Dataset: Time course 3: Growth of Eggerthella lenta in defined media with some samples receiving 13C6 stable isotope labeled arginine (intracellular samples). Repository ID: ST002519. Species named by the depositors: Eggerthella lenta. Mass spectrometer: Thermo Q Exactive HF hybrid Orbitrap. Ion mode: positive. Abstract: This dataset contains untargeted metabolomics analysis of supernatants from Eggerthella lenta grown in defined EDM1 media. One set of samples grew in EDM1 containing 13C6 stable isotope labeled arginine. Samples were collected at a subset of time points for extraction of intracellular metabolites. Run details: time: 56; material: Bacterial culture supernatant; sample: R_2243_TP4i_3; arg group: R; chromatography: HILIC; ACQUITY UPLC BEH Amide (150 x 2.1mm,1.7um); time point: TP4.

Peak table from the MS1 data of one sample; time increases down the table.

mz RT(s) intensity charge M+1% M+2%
141.9680 122 1.5e5 - - -
242.0111 122 8.3e4 - - -
342.3370 122 6.9e4 - - -
168.1022 122 5.8e4 - - -
110.0602 122 4.3e4 - - -
200.0742 123 5.7e4 - - -
198.1769 123 2.9e5 - - -
301.9132 123 1.3e5 - - -
363.7900 123 9.0e4 - - -
197.1684 123 8.8e4 - - -
198.1957 123 7.1e4 - - -
232.1367 123 6.4e4 - - -
520.3331 123 6.3e4 - - -
302.3052 123 6.1e4 - - -
91.0543 123 5.5e4 - - -
196.2059 123 4.2e4 - - -
130.9666 124 4.1e5 - - -
214.0704 124 2.7e5 - - -
276.8970 124 2.3e5 - - -
258.8859 124 2.0e5 - - -
198.1813 124 1.9e5 - - -
297.9174 124 1.2e5 - - -
154.1340 124 4.9e4 - - -
306.2910 124 4.7e4 - - -
176.9596 124 4.0e5 - - -
214.0329 124 2.9e5 - - -
160.0429 124 2.2e5 - - -
214.9723 124 1.7e5 - - -
196.1192 124 8.1e4 - - -
197.9801 125 3.3e5 - - -
203.9710 125 2.7e5 - - -
196.1615 125 2.2e5 - - -
241.0026 125 1.7e5 - - -
404.8165 125 1.5e5 - - -
220.0643 125 1.5e5 - - -
144.9769 125 1.1e5 - - -
212.1649 125 6.7e4 - - -
313.1436 125 6.0e4 - - -
218.9819 125 4.6e4 - - -
143.1180 125 4.3e4 - - -
316.9029 125 3.4e5 - - -
198.9788 125 1.8e5 - - -
169.9773 125 1.2e5 - - -
153.9826 125 1.1e5 - - -
84.0445 125 5.1e4 - - -
160.1333 125 4.6e4 - - -
214.0671 126 2.6e5 - - -
214.0294 126 2.5e5 - - -
275.8764 126 2.1e5 - - -
156.9536 126 1.1e5 - - -
214.1190 126 9.3e4 - - -
298.9162 126 8.4e4 - - -
197.1685 126 6.4e4 - - -
159.1687 126 6.4e4 - - -
214.2056 126 5.2e4 - - -
128.9712 126 4.5e4 - - -
296.1354 126 4.5e4 - - -
144.9923 126 4.4e4 - - -
151.0966 126 4.1e4 - - -
160.9494 127 1.0e5 - - -
144.9756 127 1.0e5 - - -
223.0543 127 4.9e4 - - -
302.2693 127 4.0e5 1 21 -
141.9524 127 1.9e5 - - -
204.1053 127 9.3e4 - - -
141.9693 127 8.0e4 - - -
148.0971 127 6.3e4 - - -
226.1443 127 6.1e4 - - -
402.8212 127 4.5e4 - - -
184.2062 127 4.4e4 - - -
145.0973 128 3.8e5 - - -
214.0705 128 3.2e5 - - -
214.1123 128 2.2e5 - - -
196.1805 128 2.1e5 - - -
85.0761 128 1.8e5 - - -
213.2125 128 1.5e5 - - -
197.1678 128 9.6e4 - - -
198.1960 128 8.5e4 - - -
127.0868 128 6.6e4 - - -
136.0758 128 5.4e4 - - -
564.3591 128 5.4e4 - - -
109.0225 128 5.1e4 - - -
98.0136 128 4.2e4 - - -
215.0349 128 4.2e4 - - -
134.0813 128 3.3e5 - - -
106.0864 128 1.2e5 - - -
215.1054 129 1.1e5 - - -
214.0491 129 7.4e4 - - -
173.1284 129 4.4e4 - - -
113.0710 130 1.5e5 - - -
369.3843 130 1.3e5 - - -
214.1238 130 9.8e4 - - -
214.0603 130 8.7e4 - - -
214.0534 130 6.4e4 - - -
131.0816 130 4.8e4 - - -
274.2743 131 3.0e5 1 18 -
196.1215 131 5.7e4 - - -
214.1304 131 5.3e4 - - -
183.0306 132 6.5e4 - - -
99.0137 133 7.0e4 - - -
